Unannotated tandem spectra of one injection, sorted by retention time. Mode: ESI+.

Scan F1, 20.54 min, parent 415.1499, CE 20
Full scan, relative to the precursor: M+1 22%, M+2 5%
142.9378:100 43.0600:23 302.2057:16 361.3089:16 177.1237:16 239.9609:13 125.0001:12 339.2650:6 302.0684:4

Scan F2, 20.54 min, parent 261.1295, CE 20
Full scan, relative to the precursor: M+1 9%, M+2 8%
261.1290:100 106.0956:5

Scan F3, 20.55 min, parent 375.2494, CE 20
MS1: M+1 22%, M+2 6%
375.2493:100 158.9665:3 88.0737:3 173.1199:2 305.0463:1

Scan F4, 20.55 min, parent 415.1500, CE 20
142.9398:100 116.0522:63 133.0854:55 150.0939:50 57.0736:42 286.0340:34 142.9572:29 150.9178:12 172.1167:12 276.9364:10

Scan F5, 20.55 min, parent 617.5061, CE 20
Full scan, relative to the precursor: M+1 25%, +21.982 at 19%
617.5085:100 335.2557:34 123.1160:30 251.1216:25 451.3427:18 437.2243:15 557.4301:15 551.3688:14 615.4928:14 309.1219:13 251.0881:9 271.1693:9 270.9894:4 279.7053:4 592.3604:4

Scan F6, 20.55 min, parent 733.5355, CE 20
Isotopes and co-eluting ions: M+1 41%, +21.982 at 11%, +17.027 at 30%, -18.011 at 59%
733.5344:100 365.2314:65 184.0715:63 579.4390:52 731.5792:40 421.3069:28 317.2061:26 367.3380:26 559.4426:26 428.2098:25 136.0464:24 664.4809:23 470.3171:22 563.3687:22 135.1151:21 716.5350:21 731.5187:20 333.2022:19 441.3554:19 366.2379:18 452.2810:18 349.1959:17 647.4655:17 658.5181:17 608.4380:15 226.9502:14 368.8493:14 419.2932:14 347.2121:13 668.4876:13 699.4686:13 369.1765:12 565.4893:11 700.8335:10 367.0296:8 604.4406:8

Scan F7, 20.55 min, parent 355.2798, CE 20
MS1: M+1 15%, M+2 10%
355.2809:100 214.1081:24 338.3410:15 278.1461:6

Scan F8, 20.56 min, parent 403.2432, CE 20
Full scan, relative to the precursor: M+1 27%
403.2436:100 129.9872:22 189.0773:20 334.0700:19 90.9733:19 343.1292:9 160.1739:5

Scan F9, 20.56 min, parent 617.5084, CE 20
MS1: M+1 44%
617.5111:100 615.4883:30 598.5466:21 561.1251:18 584.2562:18 446.2782:17 249.1055:16 375.3222:11 275.0146:5 386.0576:5 458.8533:5 459.2574:5 543.8214:5

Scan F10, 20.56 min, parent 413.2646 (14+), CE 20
413.2654:100 142.9379:72 415.0379:43 329.2035:28 302.1413:23 415.1476:19 345.1282:19 320.2599:17 431.1452:10 45.3048:6 56.4543:6 72.6008:6 72.7267:6 113.4925:6 271.1965:6 335.8818:6 895.9286:6

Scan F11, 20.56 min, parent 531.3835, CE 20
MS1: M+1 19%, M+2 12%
531.3843:100 464.3871:15 142.9368:14 329.2433:14 465.2135:5 298.1762:3 54.0039:3 157.1685:3 168.1356:3 363.3246:3

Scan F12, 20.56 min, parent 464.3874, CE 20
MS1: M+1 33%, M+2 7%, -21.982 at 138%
464.3872:100 68.0217:2 386.1660:1 397.1362:1 136.1123:1 329.2412:1 215.0931:1 359.2144:1 365.3790:1

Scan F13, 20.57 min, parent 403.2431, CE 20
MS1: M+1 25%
403.2429:100 111.0082:15 269.2427:10 160.0351:9 360.3354:9 71.0106:2 285.2685:2

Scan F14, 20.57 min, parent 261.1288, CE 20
261.1310:100 96.0440:48 51.6711:9

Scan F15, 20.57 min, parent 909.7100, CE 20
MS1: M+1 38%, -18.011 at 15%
909.7039:100 907.6954:66 653.4700:31 335.2174:24 590.4869:21 613.4759:19 735.4231:19 401.2500:18 573.4756:18 184.1109:15 317.2043:15 365.1904:15 655.4800:15 408.2067:15 441.2652:15 501.3921:15 633.5079:14 907.7253:14 638.3876:12 823.6317:12 611.4615:11 891.6995:11 657.5020:10 907.7493:10 892.7231:9 392.9003:8 575.5157:8 652.0623:8 726.5627:7 773.5339:7 769.4738:6 805.5485:6 908.0466:6 821.5799:6 298.0121:5 575.3974:5

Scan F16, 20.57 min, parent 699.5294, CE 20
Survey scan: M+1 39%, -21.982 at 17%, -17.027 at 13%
333.2032:100 335.2189:47 699.5270:41 331.1866:25 317.2087:14 46.0643:14 332.1874:11 315.1941:10 207.0963:8 471.3370:8 121.0986:7 147.0801:7 697.4955:7 90.9764:7 684.6221:7 697.5571:7 383.2397:7 369.3503:6 631.5270:6 368.3423:6 697.5758:5 593.5390:5 637.2997:5 287.2971:5 150.1733:5 175.1456:4

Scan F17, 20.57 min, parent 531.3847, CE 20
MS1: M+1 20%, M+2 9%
531.3848:100 149.1302:34 325.9636:24 359.1432:21 329.2443:20 344.1262:14 485.3586:12 464.3846:11 273.2451:5 396.4066:5 434.0351:5 490.8377:5 527.2073:5

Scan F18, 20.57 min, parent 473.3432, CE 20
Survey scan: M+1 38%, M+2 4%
473.3452:100 135.0041:35 367.2238:33 222.1865:26 172.1149:21 339.1585:20 301.1812:18 41.0007:7 229.9083:7 265.9522:7 433.2823:7

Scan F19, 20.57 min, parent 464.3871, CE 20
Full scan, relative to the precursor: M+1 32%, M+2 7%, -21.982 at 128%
464.3864:100 127.0349:2 321.7780:1 357.1434:1 445.3952:1 396.1870:1 299.0631:1 348.9187:1 397.2309:1 168.7969:1 406.8221:1 329.2359:1

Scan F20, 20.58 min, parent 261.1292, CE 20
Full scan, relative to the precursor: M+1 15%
261.1309:100 45.0333:45

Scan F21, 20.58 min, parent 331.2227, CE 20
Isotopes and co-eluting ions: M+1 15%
331.2234:100 289.1527:28 272.2127:24 175.1502:16 129.9934:8 51.9902:7 99.0543:7 145.8681:7

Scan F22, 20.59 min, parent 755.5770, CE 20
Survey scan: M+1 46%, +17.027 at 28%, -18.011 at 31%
184.0723:100 755.5751:43 125.0009:19 261.1477:14 504.2902:11 433.2502:8 248.2433:7 147.1158:7 389.1894:7 475.3337:6 687.5643:6 181.0874:6 245.1915:6 685.5499:6 500.3379:6 185.0698:6 618.5165:6 490.4416:5 753.4976:5 753.5331:5 753.5805:5 369.3468:5 317.2068:5 499.3036:5 738.6656:5 258.1063:4 371.1852:4 389.2330:4 473.3257:4 476.3427:4 621.4647:4 391.2047:4 688.6030:3 499.3400:3

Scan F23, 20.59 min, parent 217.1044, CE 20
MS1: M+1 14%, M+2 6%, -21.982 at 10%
73.1832:100 89.1326:100 130.2471:100 145.7352:100 178.1275:100 192.5727:100

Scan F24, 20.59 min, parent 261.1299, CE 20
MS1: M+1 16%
261.1286:100 70.0653:28 127.6770:6 229.4509:6

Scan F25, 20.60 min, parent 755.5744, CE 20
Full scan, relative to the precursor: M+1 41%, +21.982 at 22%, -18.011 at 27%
184.0725:100 755.5748:35 124.9994:19 86.0961:11 687.5666:10 383.3253:9 391.2476:8 753.6912:8 263.2361:7 700.8486:7 369.3478:7 584.4227:7 753.5873:7 499.3258:6 338.2331:6 575.4930:6 452.8365:6 569.1729:6 601.5261:6 386.2278:6 391.2134:6 617.5101:6 618.5101:6 195.1743:5 613.4308:5 709.4061:5 465.2180:5 95.0827:5 387.1703:5 388.1855:5 688.5744:4 499.3492:4 719.9919:3 687.3102:3

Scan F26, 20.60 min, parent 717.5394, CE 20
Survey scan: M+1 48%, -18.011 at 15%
717.5411:100 349.1967:47 351.2122:35 715.5242:25 353.2262:23 333.2004:23 349.2327:19 352.2134:14 347.1821:10 317.2063:9 263.1253:8 225.1050:8 335.2149:7 67.0531:7 353.2657:7 133.1020:6 275.2341:6 441.3218:6 351.2334:6 350.2372:5 215.1785:5 331.1885:5 477.4466:5 547.4089:5 350.2000:5 673.5552:5 163.0730:5 369.3496:5 438.3259:5 435.2896:5 329.1665:4 370.3503:4 647.5536:4 461.3245:4 699.5344:4 715.4755:4

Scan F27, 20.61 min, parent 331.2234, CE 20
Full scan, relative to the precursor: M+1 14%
67.0513:100 331.2272:97 225.0484:84

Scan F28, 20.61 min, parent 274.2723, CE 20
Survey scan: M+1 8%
274.2705:100 41.0384:82 43.0529:33 86.1050:30 256.2638:24 44.0577:22 197.9092:5

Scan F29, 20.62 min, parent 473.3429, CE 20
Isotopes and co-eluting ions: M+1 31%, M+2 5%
473.3404:100 305.1570:37 295.0487:28 57.0690:27 415.3598:23 199.0025:17 297.2306:12 392.2881:12 261.7729:8 44.0255:6 190.9056:6 211.9653:6 264.2326:6 280.2470:6 384.2870:6 386.6848:6 407.2286:6

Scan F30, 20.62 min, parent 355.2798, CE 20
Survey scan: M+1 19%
58.0642:100 355.2806:61 62.9816:34 167.1385:30 123.1151:20 228.1385:18 94.1210:5

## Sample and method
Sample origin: Homo sapiens
Mass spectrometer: Bruker TIMS tof MS
Preparation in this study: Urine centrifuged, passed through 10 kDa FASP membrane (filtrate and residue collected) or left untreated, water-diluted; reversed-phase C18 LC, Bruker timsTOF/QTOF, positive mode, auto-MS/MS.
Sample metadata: extract: FASP residue (concentrate); material: urine; chromatography: Reversed phase; Bruker Intensity Solo 1.8 C18-2 (2.1 × 100 mm 1.8 μm 90 Å)
Project: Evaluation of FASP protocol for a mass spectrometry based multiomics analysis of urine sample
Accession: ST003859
